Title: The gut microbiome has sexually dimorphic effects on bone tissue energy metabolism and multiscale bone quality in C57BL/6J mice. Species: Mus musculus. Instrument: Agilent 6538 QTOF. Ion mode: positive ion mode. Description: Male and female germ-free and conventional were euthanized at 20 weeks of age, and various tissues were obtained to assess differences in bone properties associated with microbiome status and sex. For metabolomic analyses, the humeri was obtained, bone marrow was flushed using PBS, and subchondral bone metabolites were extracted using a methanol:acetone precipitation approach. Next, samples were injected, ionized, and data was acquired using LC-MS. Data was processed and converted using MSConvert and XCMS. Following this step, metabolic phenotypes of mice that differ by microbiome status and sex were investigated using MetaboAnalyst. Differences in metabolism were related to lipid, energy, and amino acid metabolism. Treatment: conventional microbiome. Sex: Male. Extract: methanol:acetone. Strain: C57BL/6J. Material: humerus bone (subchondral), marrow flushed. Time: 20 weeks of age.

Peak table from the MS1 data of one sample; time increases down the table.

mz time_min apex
272.873 9.00 1.0e3
128.956 9.02 2.6e3
126.997 9.02 1.4e3
262.918 9.04 1.7e3
413.261 9.07 2.3e3
172.856 9.07 2.1e3
1221.975 9.07 1.0e3
232.886 9.09 1.4e3
124.299 9.11 1.1e3
120.964 9.14 5.8e3
245.095 9.14 1.9e3
126.089 9.14 1.5e3
113.935 9.16 2.6e3
305.148 9.18 2.4e3
295.188 9.18 1.4e3
243.936 9.18 1.4e3
132.075 9.18 1.3e3
162.939 9.18 1.3e3
123.027 9.18 1.1e3
140.915 9.20 2.7e3
157.891 9.20 1.2e3
124.229 9.20 1.2e3
131.959 9.23 1.5e3
112.987 9.23 1.3e3
318.871 9.23 1.1e3
601.329 9.25 2.8e3
134.891 9.25 2.1e3
158.959 9.25 1.8e3
280.084 9.27 5.5e3
114.088 9.27 1.6e3
130.998 9.29 1.4e3
161.977 9.29 1.4e3
125.960 9.32 1.5e3
166.128 9.34 2.3e3
152.901 9.34 1.5e3
226.158 9.36 1.7e3
198.121 9.36 1.2e3
126.965 9.38 4.6e3
272.873 9.38 1.1e3
141.957 9.41 4.7e3
217.103 9.41 4.0e3
167.152 9.41 1.2e3
178.884 9.43 1.3e3
126.961 9.45 4.7e3
213.886 9.45 2.4e3
144.923 9.50 1.4e3
175.118 9.50 1.4e3
113.939 9.52 2.9e3
148.110 9.52 2.6e3
161.101 9.52 1.5e3
198.125 9.52 1.3e3
285.271 9.54 1.6e3
175.915 9.57 1.9e3
130.998 9.57 1.7e3
130.155 9.57 1.6e3
124.218 9.57 1.1e3
110.056 9.57 1.0e3
226.152 9.59 1.6e3
148.093 9.59 1.3e3
1221.976 9.59 1.3e3
217.097 9.61 4.1e3
139.121 9.61 2.3e3
126.089 9.61 1.7e3
220.932 9.63 1.5e3
172.861 9.66 1.5e3
124.202 9.66 1.1e3
318.871 9.68 1.0e3
139.117 9.70 2.1e3
1259.932 9.70 1.6e3
124.183 9.70 1.3e3
124.260 9.70 1.0e3
141.953 9.75 4.0e3
236.851 9.75 1.4e3
124.318 9.75 8.5e2
124.229 9.77 1.1e3
295.188 9.77 1.1e3
226.158 9.77 1.0e3
128.960 9.79 2.0e3
133.072 9.79 1.3e3
216.918 9.79 1.2e3
100.939 9.82 2.3e3
197.891 9.82 1.6e3
112.987 9.82 1.4e3
289.119 9.82 1.3e3
122.141 9.82 1.0e3
159.965 9.84 1.3e3
116.970 9.86 1.8e3
120.968 9.88 4.3e3
102.053 9.88 1.5e3
131.959 9.88 1.1e3
217.103 9.91 4.5e3
241.877 9.91 2.0e3
220.875 9.91 1.2e3
285.271 9.93 1.3e3
221.874 9.93 1.3e3
100.928 9.95 2.5e3
172.856 9.95 1.8e3
193.923 9.95 1.7e3
133.964 9.95 1.2e3
140.915 9.98 1.8e3
134.887 9.98 1.7e3
175.915 9.98 1.4e3
149.935 9.98 1.2e3
130.084 9.98 1.1e3
120.964 10.00 4.3e3
198.125 10.00 1.4e3
110.056 10.00 1.1e3
353.256 10.02 1.7e3
124.163 10.02 1.7e3
132.899 10.02 1.2e3
167.152 10.02 1.1e3
305.154 10.04 1.9e3
197.886 10.04 1.3e3
124.268 10.04 9.5e2
121.086 10.07 1.8e3
194.932 10.07 1.6e3
102.053 10.07 1.2e3
144.923 10.09 1.2e3
124.175 10.09 1.1e3
124.237 10.09 1.1e3
288.918 10.11 2.1e3
111.965 10.11 1.3e3
114.088 10.13 1.4e3
161.101 10.13 1.1e3
220.875 10.16 1.2e3
295.188 10.16 1.2e3
256.902 10.18 2.4e3
152.901 10.18 1.4e3
139.117 10.20 1.9e3
130.155 10.20 1.5e3
132.899 10.20 1.1e3
285.276 10.22 1.2e3
124.175 10.22 1.1e3
126.961 10.25 3.7e3
113.935 10.25 2.5e3
172.861 10.25 2.0e3
100.939 10.27 1.5e3
178.884 10.27 1.1e3
141.933 10.29 1.4e3
204.889 10.32 2.8e3
213.886 10.32 2.2e3
139.100 10.32 2.1e3
197.915 10.34 1.9e3
245.095 10.34 1.8e3
164.925 10.36 1.7e3
156.074 10.36 1.1e3
124.191 10.36 1.0e3
124.222 10.36 1.0e3
111.943 10.38 3.2e3
241.882 10.38 2.1e3
200.852 10.38 2.1e3
285.271 10.38 1.7e3
132.099 10.38 1.7e3
100.928 10.41 2.8e3
220.932 10.41 1.6e3
220.854 10.41 1.5e3
136.069 10.43 1.4e3
120.903 10.43 1.4e3
141.957 10.45 3.1e3
301.134 10.45 1.3e3
289.119 10.45 1.2e3
111.940 10.47 3.4e3
110.956 10.47 1.7e3
114.088 10.47 1.5e3
217.097 10.50 3.8e3
226.152 10.50 2.0e3
353.263 10.50 1.4e3
318.871 10.50 1.2e3
1521.959 10.50 8.9e2
109.073 10.52 1.8e3
282.897 10.52 9.2e2
116.947 10.59 1.5e3
232.886 10.59 8.3e2
221.874 10.61 1.6e3
125.960 10.61 1.4e3
175.915 10.61 1.1e3
204.884 10.66 2.2e3
166.128 10.66 1.9e3
132.063 10.66 1.4e3
172.089 10.66 1.1e3
215.083 10.66 9.6e2
157.886 10.68 1.3e3
148.110 10.70 2.2e3
102.937 10.70 1.2e3
124.148 10.72 3.5e3
139.100 10.75 2.2e3
105.940 10.75 2.1e3
139.117 10.75 1.2e3
220.932 10.77 1.4e3
241.877 10.79 2.2e3
243.936 10.79 1.5e3
197.891 10.79 1.3e3
193.991 10.79 1.2e3
152.901 10.79 1.2e3
161.101 10.82 1.2e3
132.099 10.82 1.2e3
120.964 10.84 3.9e3
139.104 10.84 1.8e3
141.953 10.86 3.6e3
118.907 10.86 2.0e3
